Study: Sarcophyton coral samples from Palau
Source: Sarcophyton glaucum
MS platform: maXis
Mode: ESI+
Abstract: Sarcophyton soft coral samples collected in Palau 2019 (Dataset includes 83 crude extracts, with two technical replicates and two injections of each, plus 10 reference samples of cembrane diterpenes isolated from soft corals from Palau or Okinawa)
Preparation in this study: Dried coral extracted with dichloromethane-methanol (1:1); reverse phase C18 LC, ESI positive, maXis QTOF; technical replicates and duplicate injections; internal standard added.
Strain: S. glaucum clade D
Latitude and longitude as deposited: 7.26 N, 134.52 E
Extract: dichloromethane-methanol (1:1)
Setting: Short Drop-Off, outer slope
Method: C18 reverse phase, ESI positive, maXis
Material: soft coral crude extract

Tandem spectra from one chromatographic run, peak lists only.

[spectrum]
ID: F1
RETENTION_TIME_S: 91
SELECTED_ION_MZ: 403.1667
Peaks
403.1702 [77%]
401.2219 [30%]
401.1854 [35%]
385.1530 [18%]
373.1479 [22%]
371.1891 [17%]
371.1351 [30%]
369.1587 [100%]
358.2318 [15%]
341.1663 [29%]
327.1447 [15%]
315.1460 [15%]
301.1642 [18%]
299.1118 [15%]
291.1103 [21%]
287.1021 [18%]
285.1740 [17%]
269.1404 [15%]
241.0558 [17%]
230.0745 [19%]
227.0422 [18%]
215.0505 [16%]
195.0983 [24%]
188.0262 [18%]
187.0545 [16%]
185.1195 [26%]
183.0931 [21%]
177.0712 [17%]
169.0833 [15%]
161.0733 [28%]
159.0931 [18%]
157.0815 [24%]
145.0452 [20%]
129.0460 [19%]
107.0596 [23%]
105.0448 [18%]

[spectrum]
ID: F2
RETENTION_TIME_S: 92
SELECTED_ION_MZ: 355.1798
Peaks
355.1798 [100%]
353.1290 [4%]
279.0771 [5%]
269.0330 [3%]
241.0592 [3%]
223.1279 [3%]
199.1332 [3%]
196.1044 [3%]
189.0799 [2%]
187.0926 [3%]
185.1122 [3%]
183.0795 [3%]
180.0842 [4%]
179.0856 [3%]
173.0809 [3%]
169.0822 [4%]
161.0794 [4%]
159.0949 [5%]
158.0853 [2%]
157.0803 [4%]
149.0751 [4%]
145.0778 [5%]
143.0645 [4%]
139.0876 [2%]
137.0740 [3%]
135.0611 [2%]
124.0942 [2%]
123.0930 [4%]
123.0567 [3%]
121.0774 [4%]
121.0436 [5%]
107.0588 [3%]
105.0432 [8%]
95.0570 [2%]
93.0418 [2%]
79.0227 [2%]

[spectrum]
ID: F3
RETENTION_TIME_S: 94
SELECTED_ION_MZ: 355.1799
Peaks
355.1793 [100%]
299.1494 [2%]
241.0583 [2%]
237.0761 [2%]
229.0634 [3%]
223.1292 [2%]
211.0485 [2%]
201.1123 [2%]
189.0799 [2%]
189.0272 [3%]
186.1174 [2%]
185.1067 [2%]
171.0937 [5%]
167.0639 [2%]
165.0970 [2%]
165.0480 [2%]
161.1132 [2%]
161.0725 [5%]
160.0626 [2%]
159.0989 [5%]
157.0788 [4%]
150.0797 [2%]
147.0965 [3%]
147.0577 [3%]
138.9827 [2%]
137.0730 [5%]
119.0607 [6%]
114.9816 [2%]
113.0345 [3%]
111.0535 [2%]
109.0422 [3%]
107.0581 [4%]
105.0435 [4%]
95.0583 [3%]
95.0217 [2%]
93.0423 [2%]

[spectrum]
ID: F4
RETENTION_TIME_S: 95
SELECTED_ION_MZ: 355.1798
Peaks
355.1794 [100%]
327.1493 [3%]
295.2040 [3%]
273.0245 [3%]
241.0608 [3%]
225.0431 [3%]
223.0456 [4%]
205.0353 [3%]
189.0807 [3%]
185.0783 [3%]
183.0994 [3%]
177.0658 [3%]
165.0698 [3%]
163.0916 [3%]
162.0806 [4%]
159.0946 [6%]
153.0705 [3%]
150.0812 [3%]
150.0258 [3%]
149.0568 [3%]
147.0589 [3%]
144.0662 [3%]
141.0451 [3%]
139.0872 [3%]
135.0929 [3%]
133.0767 [3%]
129.0448 [3%]
123.0904 [3%]
121.0779 [8%]
119.0606 [3%]
109.0755 [3%]
109.0382 [3%]
107.0567 [4%]
106.0479 [3%]
97.0450 [3%]
91.0240 [4%]

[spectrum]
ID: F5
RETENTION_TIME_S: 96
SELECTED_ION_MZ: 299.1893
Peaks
299.1900 [23%]
242.1767 [56%]
227.1252 [21%]
213.1109 [24%]
211.1315 [28%]
201.1106 [25%]
197.1149 [23%]
187.0942 [26%]
185.1123 [22%]
183.0999 [38%]
181.0819 [25%]
175.0941 [38%]
173.1129 [33%]
173.0774 [23%]
171.0983 [32%]
169.0813 [42%]
163.0908 [40%]
161.0760 [42%]
159.0953 [32%]
157.0790 [34%]
149.0741 [39%]
147.0939 [22%]
145.0798 [100%]
143.0627 [39%]
135.0580 [23%]
133.0774 [43%]
131.0628 [60%]
121.0772 [41%]
119.0611 [52%]
109.0747 [21%]
107.0598 [55%]
105.0435 [66%]
95.0586 [23%]
93.0420 [31%]
91.0264 [32%]
79.0241 [22%]

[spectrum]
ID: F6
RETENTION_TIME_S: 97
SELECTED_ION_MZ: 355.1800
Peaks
355.1796 [100%]
353.1615 [9%]
341.1761 [6%]
215.1296 [5%]
209.0310 [5%]
199.1250 [6%]
197.1165 [7%]
195.0932 [10%]
189.0320 [5%]
185.1131 [6%]
184.0989 [6%]
175.0891 [10%]
161.0771 [13%]
157.0802 [8%]
155.0615 [7%]
151.0842 [5%]
149.1080 [9%]
149.0749 [14%]
147.0938 [10%]
146.0837 [7%]
143.0628 [5%]
135.0568 [10%]
133.0795 [8%]
131.0602 [8%]
108.0146 [5%]
107.0607 [14%]
106.0492 [7%]
105.0426 [8%]
93.0404 [9%]
81.0401 [8%]

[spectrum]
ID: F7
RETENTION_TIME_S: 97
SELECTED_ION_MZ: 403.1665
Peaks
403.1641 [28%]
401.2198 [10%]
401.1862 [15%]
400.2754 [6%]
400.2060 [6%]
389.2006 [7%]
387.1786 [7%]
373.1577 [9%]
371.1377 [30%]
370.1627 [11%]
369.1578 [100%]
359.1394 [7%]
353.1584 [11%]
343.1431 [10%]
341.2060 [12%]
341.1693 [8%]
331.1540 [6%]
329.1278 [6%]
288.1152 [6%]
287.1085 [7%]
273.1017 [6%]
258.0720 [6%]
257.0648 [12%]
239.1647 [8%]
231.0474 [7%]
213.0756 [7%]
202.0429 [7%]
193.0327 [7%]
187.0932 [7%]
181.0823 [10%]
173.1187 [7%]
169.0821 [8%]
159.0948 [10%]
145.0789 [7%]
140.9991 [6%]
117.0451 [8%]

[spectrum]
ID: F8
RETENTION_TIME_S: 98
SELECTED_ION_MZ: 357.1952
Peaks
357.1960 [100%]
355.2148 [36%]
355.1817 [19%]
355.1423 [3%]
343.1816 [3%]
341.1981 [3%]
341.1656 [5%]
339.1786 [3%]
270.1749 [2%]
229.0582 [2%]
227.1288 [3%]
225.0177 [3%]
215.1316 [2%]
208.1040 [3%]
197.1152 [5%]
185.1159 [3%]
162.9862 [2%]
161.0752 [3%]
159.1085 [3%]
159.0578 [4%]
157.0802 [3%]
157.0010 [3%]
149.0766 [3%]
147.0942 [4%]
147.0575 [6%]
143.0654 [4%]
142.0538 [3%]
139.0885 [3%]
135.0586 [3%]
133.0791 [4%]
131.0625 [4%]
128.9995 [3%]
109.0391 [5%]
107.0616 [2%]
95.0594 [3%]
91.0261 [3%]

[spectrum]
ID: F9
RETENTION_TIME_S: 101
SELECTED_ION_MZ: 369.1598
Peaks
369.1596 [100%]
327.1789 [4%]
327.1504 [5%]
307.0743 [3%]
281.1013 [3%]
275.1146 [5%]
273.1382 [3%]
249.0486 [4%]
222.1223 [3%]
219.1173 [3%]
201.1111 [4%]
199.1281 [3%]
195.0878 [4%]
191.0863 [4%]
165.0690 [4%]
162.0821 [4%]
161.0757 [6%]
158.0497 [3%]
153.0691 [4%]
151.0568 [3%]
149.0753 [6%]
147.0982 [5%]
145.0789 [7%]
144.0703 [3%]
137.0702 [4%]
133.0787 [7%]
133.0380 [3%]
131.0610 [5%]
125.0340 [3%]
123.0562 [4%]
121.0787 [8%]
111.0183 [3%]
107.0613 [5%]
105.0440 [5%]
99.0537 [4%]
93.0432 [7%]

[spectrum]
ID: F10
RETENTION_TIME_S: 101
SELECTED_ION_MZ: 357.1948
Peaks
357.1955 [100%]
355.2157 [84%]
355.1801 [35%]
341.1978 [11%]
340.1815 [5%]
325.0841 [5%]
313.1660 [8%]
199.0896 [5%]
191.0870 [5%]
179.0784 [6%]
147.0967 [5%]
142.0536 [11%]
131.0613 [7%]
129.0461 [6%]
121.0789 [7%]
119.0597 [6%]
84.9306 [5%]

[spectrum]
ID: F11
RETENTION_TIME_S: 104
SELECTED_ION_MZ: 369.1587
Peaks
369.1602 [100%]
343.1970 [6%]
231.1226 [6%]
227.0587 [5%]
225.1571 [5%]
215.0920 [5%]
207.0989 [4%]
189.1074 [9%]
186.1157 [5%]
183.0999 [9%]
163.0913 [7%]
161.0757 [5%]
159.0948 [6%]
157.0821 [12%]
155.0612 [10%]
151.0930 [5%]
151.0525 [8%]
150.0741 [4%]
149.1092 [7%]
147.0582 [10%]
145.0779 [6%]
145.0450 [5%]
143.0640 [11%]
142.0564 [4%]
137.0395 [5%]
135.0928 [9%]
135.0564 [9%]
133.0755 [9%]
125.0719 [7%]
119.0613 [8%]
109.0388 [7%]
107.0607 [8%]
95.0549 [6%]
95.0209 [6%]
93.0411 [8%]
91.0256 [6%]

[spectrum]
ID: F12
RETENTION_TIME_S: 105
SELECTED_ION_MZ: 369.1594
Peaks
369.1591 [100%]
367.1837 [3%]
353.1590 [3%]
215.1263 [4%]
201.1105 [3%]
191.0863 [4%]
185.1121 [3%]
183.0970 [4%]
176.0574 [3%]
175.0919 [3%]
173.1102 [3%]
173.0765 [4%]
171.0981 [4%]
163.0955 [3%]
161.0763 [3%]
154.0726 [3%]
149.0748 [5%]
145.0794 [5%]
144.0682 [3%]
139.0885 [3%]
137.0682 [3%]
135.0567 [6%]
133.0777 [6%]
131.0611 [4%]
129.0463 [3%]
123.0569 [4%]
119.0613 [7%]
117.0447 [3%]
109.0747 [3%]
109.0397 [4%]
108.9728 [3%]
107.0592 [6%]
105.0446 [3%]
97.0382 [3%]
93.0412 [4%]
91.0251 [3%]

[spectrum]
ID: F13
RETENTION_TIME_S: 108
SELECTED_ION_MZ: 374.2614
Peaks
374.2618 [100%]
372.1799 [22%]
329.1986 [13%]
315.1458 [17%]
251.1659 [14%]
201.1109 [9%]
197.1154 [15%]
189.0719 [16%]
187.0948 [10%]
180.0789 [9%]
177.0744 [9%]
175.0898 [16%]
175.0542 [11%]
173.0765 [14%]
171.0979 [15%]
166.0657 [12%]
163.0924 [14%]
161.0765 [20%]
159.0946 [16%]
157.0810 [14%]
155.0626 [21%]
149.0759 [13%]
147.0965 [14%]
147.0578 [9%]
145.0802 [29%]
143.0633 [14%]
135.0944 [15%]
135.0563 [11%]
133.0772 [41%]
131.0633 [19%]
121.0771 [21%]
119.0611 [26%]
109.0383 [12%]
107.0585 [24%]
105.0438 [31%]
93.0420 [18%]

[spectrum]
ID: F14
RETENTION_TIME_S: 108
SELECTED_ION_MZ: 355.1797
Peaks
355.1796 [100%]
341.1743 [3%]
325.1296 [3%]
267.1207 [2%]
217.1115 [2%]
210.1275 [2%]
196.1043 [4%]
195.1010 [3%]
184.1037 [2%]
182.0977 [2%]
180.0773 [2%]
175.0874 [2%]
171.0960 [2%]
170.0572 [2%]
161.0771 [3%]
160.0975 [2%]
159.0946 [4%]
157.0812 [4%]
147.0952 [3%]
147.0561 [2%]
145.0788 [6%]
143.0626 [3%]
141.0007 [3%]
135.0579 [3%]
133.0772 [5%]
131.0612 [5%]
123.0549 [3%]
119.0604 [5%]
117.0465 [4%]
109.0784 [3%]
107.0576 [2%]
95.0568 [5%]
95.0250 [2%]
93.0429 [4%]
91.0246 [3%]
81.0410 [3%]

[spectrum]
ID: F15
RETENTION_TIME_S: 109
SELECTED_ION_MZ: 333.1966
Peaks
239.1282 [35%]
223.1319 [31%]
221.1172 [29%]
211.1321 [59%]
209.1158 [69%]
199.0936 [35%]
197.1146 [49%]
196.1060 [36%]
195.0990 [57%]
187.0934 [37%]
185.1135 [33%]
185.0777 [29%]
183.0981 [48%]
182.0899 [29%]
181.0820 [44%]
175.0929 [40%]
173.0760 [48%]
171.0971 [71%]
169.0813 [71%]
161.0752 [36%]
159.0960 [61%]
157.0805 [100%]
156.0721 [47%]
149.0743 [36%]
149.0375 [51%]
147.0948 [32%]
145.0792 [74%]
143.0633 [75%]
142.0556 [30%]
133.0783 [50%]
131.0621 [56%]
121.0398 [35%]
119.0610 [67%]
107.0595 [43%]
105.0434 [64%]
93.0422 [45%]

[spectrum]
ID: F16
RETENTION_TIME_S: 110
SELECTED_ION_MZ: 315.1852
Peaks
213.1105 [21%]
211.1324 [24%]
209.1150 [32%]
199.1286 [18%]
199.0931 [23%]
197.1156 [32%]
195.0992 [18%]
189.0724 [39%]
185.1145 [27%]
183.0979 [45%]
177.0723 [39%]
175.0915 [25%]
173.1130 [28%]
173.0761 [19%]
171.0967 [40%]
169.0805 [32%]
163.0916 [17%]
161.0756 [89%]
159.0970 [45%]
157.0804 [53%]
156.0736 [22%]
155.0645 [20%]
149.0738 [38%]
147.0948 [22%]
147.0589 [41%]
145.0794 [70%]
143.0633 [58%]
135.0584 [23%]
133.0776 [100%]
131.0612 [45%]
121.0770 [60%]
119.0605 [79%]
107.0596 [48%]
105.0441 [62%]
93.0415 [42%]
91.0262 [31%]

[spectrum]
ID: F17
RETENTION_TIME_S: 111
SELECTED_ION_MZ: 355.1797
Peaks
355.1787 [100%]
285.1375 [4%]
275.1137 [7%]
250.0697 [4%]
211.1326 [4%]
199.1283 [4%]
198.0915 [4%]
188.9054 [4%]
187.0894 [6%]
183.0959 [8%]
176.0934 [4%]
173.1123 [5%]
173.0754 [8%]
172.1064 [5%]
171.0982 [4%]
170.0883 [4%]
169.0821 [5%]
161.1138 [4%]
159.0970 [7%]
158.0862 [4%]
151.0918 [8%]
149.0749 [8%]
143.0574 [4%]
142.0584 [6%]
136.0501 [4%]
133.0795 [11%]
131.0601 [4%]
130.0518 [4%]
123.0539 [4%]
119.0598 [10%]
109.0405 [4%]
107.0598 [4%]
105.0440 [5%]
99.0170 [4%]
93.0439 [6%]
91.0261 [4%]

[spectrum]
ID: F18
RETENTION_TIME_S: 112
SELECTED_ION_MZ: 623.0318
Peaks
623.0315 [100%]
558.0160 [25%]
541.0076 [10%]
540.0038 [79%]
478.9822 [5%]
477.9852 [26%]
475.9887 [17%]
457.9832 [4%]
455.9847 [13%]
415.9669 [10%]
413.9712 [10%]
393.9647 [17%]
353.9478 [4%]
351.9505 [5%]
331.9436 [7%]
289.9325 [5%]

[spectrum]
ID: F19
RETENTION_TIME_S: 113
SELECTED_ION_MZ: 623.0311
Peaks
623.0320 [100%]
559.0176 [4%]
558.0142 [28%]
541.0076 [10%]
540.0038 [81%]
477.9860 [33%]
475.9886 [17%]
457.9788 [5%]
455.9830 [16%]
415.9659 [11%]
413.9695 [12%]
395.9607 [5%]
393.9649 [18%]
351.9513 [7%]
333.9426 [4%]
331.9437 [10%]
329.9488 [4%]
289.9322 [6%]

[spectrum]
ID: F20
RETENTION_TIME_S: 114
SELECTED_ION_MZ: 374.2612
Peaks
374.2607 [100%]
372.1798 [30%]
357.1951 [22%]
343.1740 [17%]
341.1617 [20%]
331.1903 [14%]
329.2005 [25%]
327.1835 [15%]
327.1461 [17%]
315.1480 [20%]
301.1660 [38%]
275.1176 [12%]
248.9014 [12%]
247.9163 [15%]
237.1120 [12%]
227.1280 [12%]
203.0591 [13%]
199.0944 [13%]
189.0758 [12%]
177.0695 [11%]
173.1114 [13%]
171.1000 [14%]
165.0704 [11%]
159.0937 [12%]
157.0822 [12%]
147.0950 [24%]
147.0575 [30%]
143.0625 [15%]
133.0809 [33%]
121.0775 [22%]
117.0436 [12%]
107.0568 [18%]
105.0444 [27%]
95.0588 [12%]

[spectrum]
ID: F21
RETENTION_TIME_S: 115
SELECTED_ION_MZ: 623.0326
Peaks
623.0317 [100%]
559.0200 [5%]
558.0159 [32%]
541.0069 [10%]
540.0044 [84%]
478.9865 [4%]
477.9851 [33%]
475.9898 [19%]
457.9808 [6%]
455.9832 [18%]
415.9674 [13%]
413.9704 [10%]
395.9589 [4%]
393.9636 [20%]
373.9554 [4%]
353.9479 [4%]
351.9521 [8%]
331.9448 [9%]
329.9481 [4%]
290.9177 [4%]
289.9303 [5%]
287.9365 [4%]

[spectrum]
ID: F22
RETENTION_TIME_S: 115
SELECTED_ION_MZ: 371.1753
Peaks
371.1733 [100%]
369.2280 [6%]
369.1927 [22%]
369.1538 [23%]
356.2428 [6%]
343.1725 [9%]
341.1593 [7%]
341.1313 [7%]
327.1451 [9%]
326.1846 [5%]
315.1200 [5%]
297.9887 [5%]
295.1032 [5%]
271.1148 [7%]
252.9162 [6%]
247.9142 [5%]
226.0824 [5%]
205.1413 [5%]
189.0785 [6%]
187.0573 [8%]
159.0952 [13%]
157.0806 [12%]
133.0766 [5%]
131.0606 [5%]
107.0578 [6%]
93.0430 [6%]
91.0257 [6%]

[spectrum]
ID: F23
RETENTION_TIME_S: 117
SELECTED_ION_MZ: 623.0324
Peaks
623.0320 [100%]
559.0152 [4%]
558.0141 [27%]
541.0074 [9%]
540.0046 [85%]
478.9871 [5%]
477.9851 [29%]
475.9908 [18%]
457.9762 [4%]
455.9831 [16%]
415.9664 [11%]
413.9716 [11%]
393.9632 [20%]
351.9515 [8%]
331.9456 [10%]
290.9180 [5%]
289.9321 [4%]

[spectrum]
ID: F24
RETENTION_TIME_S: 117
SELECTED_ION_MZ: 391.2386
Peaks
391.2385 [100%]
389.1842 [22%]
375.2107 [4%]
372.1877 [4%]
371.1837 [8%]
357.1848 [3%]
345.1876 [4%]
345.1528 [6%]
325.2036 [5%]
317.1636 [6%]
305.1360 [4%]
299.1535 [3%]
287.1109 [3%]
249.1317 [5%]
239.1268 [3%]
237.1534 [3%]
209.1181 [5%]
207.0823 [18%]
189.0725 [9%]
185.1165 [4%]
185.0823 [3%]
178.0718 [5%]
177.0695 [37%]
175.0514 [3%]
169.0836 [5%]
163.0546 [3%]
162.9899 [3%]
161.0747 [6%]
159.0970 [4%]
149.0418 [3%]
145.0825 [4%]
143.0610 [3%]
135.0933 [3%]
131.0652 [5%]
115.0280 [4%]
95.0591 [4%]

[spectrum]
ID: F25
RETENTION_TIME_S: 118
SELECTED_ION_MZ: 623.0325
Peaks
623.0316 [100%]
558.0154 [25%]
541.0073 [7%]
540.0039 [88%]
477.9845 [30%]
475.9890 [16%]
457.9776 [5%]
455.9842 [17%]
415.9659 [8%]
413.9708 [13%]
395.9626 [4%]
393.9630 [18%]
353.9460 [4%]
351.9512 [6%]
331.9450 [8%]
290.9165 [4%]
289.9322 [5%]

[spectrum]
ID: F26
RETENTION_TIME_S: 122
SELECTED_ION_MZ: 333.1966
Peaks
205.1040 [34%]
197.1141 [43%]
189.1087 [33%]
185.1144 [46%]
183.0984 [39%]
181.0840 [40%]
177.0706 [47%]
175.0931 [61%]
173.1143 [40%]
173.0759 [57%]
171.0961 [53%]
163.0555 [33%]
161.1120 [47%]
161.0759 [97%]
159.0952 [82%]
159.0604 [37%]
157.0793 [81%]
156.0717 [37%]
149.0743 [50%]
147.0955 [49%]
147.0588 [33%]
145.0796 [93%]
143.0630 [61%]
135.0934 [34%]
135.0582 [72%]
133.0782 [86%]
131.0617 [63%]
123.0561 [37%]
121.0775 [61%]
121.0402 [38%]
119.0615 [95%]
109.0387 [50%]
107.0594 [100%]
105.0435 [73%]
95.0588 [60%]
91.0265 [40%]

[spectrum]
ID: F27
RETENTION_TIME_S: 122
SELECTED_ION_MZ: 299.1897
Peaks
225.1503 [15%]
223.1353 [18%]
211.1326 [17%]
209.1151 [16%]
199.1312 [18%]
197.1151 [30%]
185.1127 [29%]
175.0917 [33%]
173.1137 [23%]
173.0779 [42%]
171.0978 [32%]
169.0800 [24%]
163.0931 [18%]
161.0750 [33%]
159.0963 [48%]
157.0794 [39%]
155.0623 [19%]
149.0745 [28%]
147.0942 [20%]
147.0580 [17%]
145.0798 [100%]
143.0641 [36%]
135.0941 [18%]
135.0575 [24%]
133.0767 [32%]
131.0610 [43%]
121.0771 [25%]
119.0607 [58%]
109.0738 [25%]
109.0389 [21%]
107.0588 [32%]
105.0435 [66%]
95.0590 [26%]
95.0213 [18%]
93.0428 [38%]
81.0417 [15%]

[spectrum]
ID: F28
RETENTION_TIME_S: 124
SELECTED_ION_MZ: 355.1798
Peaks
355.1805 [100%]
353.1644 [6%]
261.1017 [4%]
255.1268 [7%]
230.1171 [4%]
219.1160 [4%]
217.1064 [3%]
213.1445 [5%]
201.1146 [4%]
197.1150 [4%]
184.1171 [4%]
183.0989 [7%]
165.0407 [3%]
161.0769 [5%]
159.0974 [7%]
158.0836 [5%]
157.0810 [5%]
155.0684 [5%]
154.1376 [4%]
151.0514 [4%]
149.0753 [11%]
148.0991 [5%]
143.0625 [5%]
137.0728 [6%]
137.0377 [5%]
133.0741 [5%]
131.0611 [8%]
121.0777 [6%]
119.0614 [4%]
107.0604 [8%]
105.0445 [5%]
96.0628 [5%]
95.0217 [7%]
93.0446 [8%]
91.0259 [5%]
81.0416 [5%]

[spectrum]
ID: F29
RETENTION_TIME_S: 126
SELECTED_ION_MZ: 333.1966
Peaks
209.1149 [64%]
197.1139 [36%]
195.0996 [40%]
187.0929 [33%]
185.1146 [37%]
183.0984 [56%]
181.0828 [36%]
177.0723 [52%]
175.0927 [54%]
173.0761 [40%]
171.0972 [80%]
169.0811 [59%]
161.0758 [57%]
159.0968 [56%]
159.0598 [32%]
157.0800 [75%]
149.0745 [71%]
147.0954 [44%]
147.0591 [44%]
145.0794 [100%]
143.0628 [51%]
135.0578 [56%]
133.0777 [81%]
131.0619 [81%]
123.0571 [40%]
121.0771 [54%]
121.0408 [41%]
119.0612 [94%]
109.0748 [37%]
109.0383 [35%]
107.0597 [89%]
105.0431 [98%]
95.0583 [40%]
93.0424 [69%]
91.0265 [43%]
81.0402 [47%]

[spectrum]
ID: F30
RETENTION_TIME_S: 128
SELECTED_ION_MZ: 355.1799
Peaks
355.1796 [100%]
353.1684 [5%]
313.2080 [3%]
299.1486 [4%]
291.1188 [3%]
233.1318 [3%]
225.1494 [3%]
223.1353 [3%]
207.0999 [3%]
203.1293 [5%]
190.0800 [3%]
187.1365 [3%]
187.0614 [4%]
174.1167 [3%]
171.0828 [3%]
169.0797 [3%]
161.0759 [7%]
157.0779 [5%]
155.0572 [4%]
147.0951 [3%]
145.0401 [3%]
133.0806 [3%]
132.0665 [4%]
131.0639 [9%]
128.9989 [4%]
127.0503 [4%]
125.0718 [3%]
123.0564 [4%]
121.0386 [3%]
119.0611 [6%]
109.0391 [4%]
107.0581 [5%]
105.0442 [9%]
95.0221 [3%]
93.0438 [6%]
79.0241 [3%]

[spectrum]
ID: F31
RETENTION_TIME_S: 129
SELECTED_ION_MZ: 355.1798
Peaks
355.1800 [100%]
353.1620 [8%]
341.1687 [4%]
277.1572 [3%]
234.0622 [4%]
227.0212 [4%]
213.0461 [4%]
205.0672 [4%]
202.9451 [4%]
201.1098 [3%]
195.0956 [4%]
194.9333 [5%]
189.0869 [5%]
187.1286 [4%]
187.0083 [3%]
185.1143 [10%]
175.0905 [6%]
173.1117 [5%]
171.0979 [8%]
169.0827 [4%]
147.0572 [8%]
143.0670 [5%]
135.0571 [7%]
133.0810 [8%]
129.0381 [4%]
123.0557 [9%]
121.0760 [7%]
120.0605 [4%]
119.0605 [4%]
117.0470 [5%]
109.0406 [5%]
107.0590 [4%]
105.0426 [6%]
96.0252 [4%]
95.0575 [9%]
91.0267 [8%]

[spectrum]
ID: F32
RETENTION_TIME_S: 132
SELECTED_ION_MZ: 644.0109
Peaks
644.0108 [14%]
602.0245 [6%]
414.9414 [7%]
387.1677 [7%]
376.2003 [6%]
357.1931 [6%]
355.1728 [11%]
345.2305 [8%]
343.2113 [8%]
342.2023 [11%]
341.1966 [34%]
340.1803 [11%]
339.1849 [21%]
329.2292 [9%]
329.1360 [10%]
328.2246 [18%]
327.2192 [69%]
327.1798 [10%]
326.2067 [32%]
325.2010 [100%]
323.1978 [5%]
315.1413 [8%]
309.2141 [6%]
309.1172 [6%]
301.1655 [5%]
245.0638 [7%]

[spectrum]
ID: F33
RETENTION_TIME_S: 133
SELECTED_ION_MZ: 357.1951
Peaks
357.1954 [100%]
355.2148 [63%]
355.1823 [32%]
339.1863 [5%]
331.1807 [3%]
327.1496 [4%]
239.1335 [4%]
191.0890 [4%]
173.0795 [5%]
163.0889 [5%]
159.0958 [5%]
157.0819 [6%]
147.0948 [4%]
145.0799 [6%]
143.0669 [6%]
133.0788 [7%]
131.0648 [6%]
119.0586 [5%]

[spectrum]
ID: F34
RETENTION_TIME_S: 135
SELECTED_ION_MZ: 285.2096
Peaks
285.2095 [48%]
227.1636 [30%]
225.1463 [32%]
211.1315 [31%]
197.1138 [33%]
187.1311 [27%]
185.1159 [23%]
183.0992 [36%]
173.1134 [46%]
171.0965 [52%]
169.0826 [31%]
161.1113 [26%]
161.0757 [37%]
159.0966 [100%]
157.0796 [58%]
156.0715 [28%]
155.0632 [23%]
149.1117 [31%]
149.0743 [32%]
147.0950 [48%]
145.0775 [53%]
144.0710 [27%]
143.0627 [56%]
135.0957 [30%]
133.0775 [55%]
131.0630 [69%]
121.0769 [38%]
119.0610 [54%]
117.0435 [25%]
107.0605 [50%]
105.0434 [78%]
95.0579 [24%]
95.0209 [23%]
93.0423 [39%]
81.0400 [24%]
79.0246 [29%]

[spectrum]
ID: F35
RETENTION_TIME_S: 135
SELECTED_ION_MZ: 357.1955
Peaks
357.1953 [100%]
355.2147 [66%]
355.1787 [41%]
341.1691 [5%]
328.2099 [4%]
327.1438 [5%]
301.1621 [10%]
299.1508 [5%]
297.1346 [4%]
281.1097 [4%]
238.1598 [4%]
223.0442 [3%]
211.0476 [4%]
197.1160 [4%]
195.0989 [4%]
185.0746 [4%]
171.0984 [10%]
169.0858 [5%]
161.0373 [4%]
151.0933 [4%]
148.9921 [4%]
143.0637 [7%]
135.0602 [6%]
133.0791 [13%]
131.0384 [3%]
124.0885 [3%]
121.0758 [3%]
119.0627 [6%]
95.0575 [5%]
93.0439 [6%]
91.0257 [4%]
81.0391 [4%]

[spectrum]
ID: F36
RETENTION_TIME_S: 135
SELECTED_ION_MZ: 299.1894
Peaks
299.1912 [26%]
225.1489 [23%]
215.1267 [27%]
211.1320 [25%]
197.1140 [40%]
187.1294 [22%]
185.0785 [24%]
183.0986 [34%]
175.0928 [47%]
173.1142 [33%]
173.0769 [45%]
171.0965 [21%]
169.0823 [26%]
163.0937 [30%]
161.0765 [57%]
159.0964 [50%]
159.0581 [48%]
157.0803 [83%]
155.0616 [22%]
149.0741 [26%]
147.0946 [37%]
145.0797 [100%]
143.0629 [22%]
135.0571 [32%]
133.0779 [54%]
131.0629 [34%]
121.0774 [42%]
119.0617 [49%]
109.0409 [24%]
107.0592 [35%]
105.0437 [63%]
95.0588 [28%]
95.0229 [20%]
93.0435 [32%]
91.0271 [23%]
81.0401 [23%]

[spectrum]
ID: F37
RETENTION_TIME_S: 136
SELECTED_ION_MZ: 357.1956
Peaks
357.1962 [100%]
355.2171 [57%]
355.1806 [50%]
341.1665 [6%]
339.1840 [5%]
331.1927 [4%]
261.0970 [3%]
227.0439 [5%]
219.0494 [4%]
207.0958 [3%]
185.1164 [7%]
179.0580 [4%]
173.0730 [4%]
172.0673 [4%]
161.0767 [4%]
157.0781 [5%]
149.1132 [3%]
149.0725 [5%]
148.1013 [5%]
147.0987 [4%]
145.0788 [6%]
143.0618 [5%]
142.9762 [3%]
135.0913 [8%]
135.0586 [5%]
133.0777 [4%]
119.0666 [4%]
105.0408 [6%]
91.0256 [6%]

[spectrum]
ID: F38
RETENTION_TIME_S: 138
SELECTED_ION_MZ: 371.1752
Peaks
371.1735 [100%]
369.1941 [19%]
369.1585 [14%]
355.1775 [9%]
354.1718 [22%]
353.1610 [10%]
341.1631 [14%]
339.1461 [13%]
327.1769 [6%]
327.1475 [10%]
316.1778 [6%]
299.1189 [5%]
283.1119 [5%]
271.9224 [7%]
257.0993 [10%]
227.1246 [5%]
221.0744 [6%]
211.1297 [6%]
199.0955 [5%]
190.0775 [6%]
187.0567 [13%]
172.1020 [6%]
171.0963 [5%]
161.1161 [5%]
157.0801 [6%]
147.0954 [6%]
147.0572 [13%]
135.0975 [6%]
133.0802 [5%]
116.0378 [5%]
109.0781 [6%]
105.0455 [9%]
93.0421 [7%]
81.0416 [5%]

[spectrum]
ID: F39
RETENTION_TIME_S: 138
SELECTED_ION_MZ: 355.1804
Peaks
355.1804 [100%]
353.1660 [4%]
339.1842 [6%]
297.1825 [4%]
261.0970 [4%]
239.0188 [4%]
228.1304 [4%]
223.1398 [5%]
219.0430 [7%]
215.0443 [4%]
197.1145 [6%]
187.1324 [6%]
185.1141 [5%]
185.0762 [4%]
183.0995 [4%]
183.0680 [4%]
175.0903 [6%]
171.0986 [7%]
161.0766 [12%]
157.0815 [6%]
149.1102 [6%]
145.0799 [10%]
143.0654 [5%]
139.0513 [4%]
135.0931 [4%]
135.0527 [4%]
133.0742 [5%]
131.0594 [4%]
121.0782 [7%]
111.0458 [4%]
109.0772 [7%]
107.0608 [8%]
105.0471 [6%]
95.0178 [4%]
93.0422 [4%]
91.0260 [7%]

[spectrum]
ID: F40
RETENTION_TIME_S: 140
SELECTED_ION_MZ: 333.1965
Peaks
211.1307 [47%]
209.1154 [73%]
199.0941 [40%]
197.1139 [49%]
195.0989 [58%]
194.0913 [46%]
187.0937 [34%]
185.1131 [50%]
183.0991 [44%]
181.0823 [34%]
175.0925 [37%]
173.0762 [34%]
171.0980 [78%]
169.0819 [74%]
161.0759 [59%]
159.0959 [71%]
157.0811 [84%]
156.0729 [35%]
155.0651 [37%]
149.0748 [63%]
147.0950 [41%]
145.0792 [100%]
143.0637 [86%]
142.0556 [50%]
135.0571 [56%]
133.0778 [87%]
131.0627 [76%]
129.0456 [34%]
121.0763 [51%]
121.0408 [55%]
119.0611 [96%]
117.0449 [37%]
107.0596 [73%]
105.0435 [97%]
93.0424 [42%]
91.0265 [43%]
